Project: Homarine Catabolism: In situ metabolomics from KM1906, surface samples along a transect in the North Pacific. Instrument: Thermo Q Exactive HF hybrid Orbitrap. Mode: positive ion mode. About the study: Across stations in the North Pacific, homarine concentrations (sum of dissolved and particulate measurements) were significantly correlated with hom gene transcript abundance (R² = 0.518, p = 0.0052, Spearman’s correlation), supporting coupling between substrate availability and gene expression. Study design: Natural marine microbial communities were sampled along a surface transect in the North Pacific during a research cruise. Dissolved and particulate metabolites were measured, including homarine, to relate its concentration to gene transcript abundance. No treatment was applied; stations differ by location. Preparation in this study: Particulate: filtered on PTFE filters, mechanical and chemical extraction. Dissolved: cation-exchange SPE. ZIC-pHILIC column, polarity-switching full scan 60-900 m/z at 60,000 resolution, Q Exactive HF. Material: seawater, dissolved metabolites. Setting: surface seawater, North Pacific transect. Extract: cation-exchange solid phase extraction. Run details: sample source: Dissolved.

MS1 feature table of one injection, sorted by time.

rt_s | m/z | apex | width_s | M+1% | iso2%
498 | 399.109 | 4.2e4 | 60 | - | -
498 | 244.093 | 3.9e4 | 22 | - | -
498 | 167.045 | 3.4e4 | 20 | - | -
498 | 117.066 | 2.9e4 | 34 | - | -
498 | 112.059 | 2.7e4 | 21 | - | -
498 | 142.004 | 2.2e4 | 36 | - | -
498 | 209.084 | 2.2e4 | 24 | - | -
498 | 155.118 | 2.1e4 | 35 | - | -
498 | 157.170 | 1.9e4 | 65 | - | -
498 | 120.081 | 1.8e4 | 19 | - | -
499 | 144.085 | 4.1e4 | 16 | - | -
499 | 136.076 | 2.5e4 | 55 | - | -
499 | 156.077 | 1.6e4 | 8 | - | -
500 | 114.055 | 2.9e4 | 24 | - | -
500 | 68.050 | 1.7e4 | 24 | - | -
501 | 156.038 | 2.8e4 | 20 | - | -
501 | 141.091 | 2.1e4 | 42 | - | -
501 | 153.077 | 1.9e4 | 8 | - | -
502 | 143.154 | 7.6e4 | 119 | - | -
502 | 186.952 | 3.6e4 | 88 | - | -
502 | 117.102 | 2.2e4 | 31 | - | -
502 | 132.066 | 2.1e4 | 24 | - | -
503 | 185.092 | 6.3e4 | 24 | - | -
503 | 138.028 | 6.1e4 | 18 | - | -
503 | 170.118 | 5.3e4 | 20 | - | -
503 | 156.991 | 3.1e4 | 13 | - | -
503 | 181.061 | 2.7e4 | 25 | - | -
503 | 98.060 | 2.3e4 | 47 | - | -
503 | 97.065 | 2.3e4 | 27 | - | -
503 | 304.248 | 2.3e4 | 59 | - | -
503 | 151.112 | 2.1e4 | 37 | - | -
504 | 178.061 | 2.2e4 | 31 | - | -
504 | 225.087 | 2.1e4 | 17 | - | -
504 | 89.060 | 2.0e4 | 22 | - | -
504 | 174.113 | 5.4e4 | 26 | - | -
504 | 164.092 | 3.1e4 | 20 | - | -
504 | 216.107 | 2.5e4 | 15 | - | -
504 | 213.107 | 2.0e4 | 9 | - | -
504 | 98.091 | 1.9e4 | 5 | - | -
504 | 275.104 | 1.7e4 | 8 | - | -
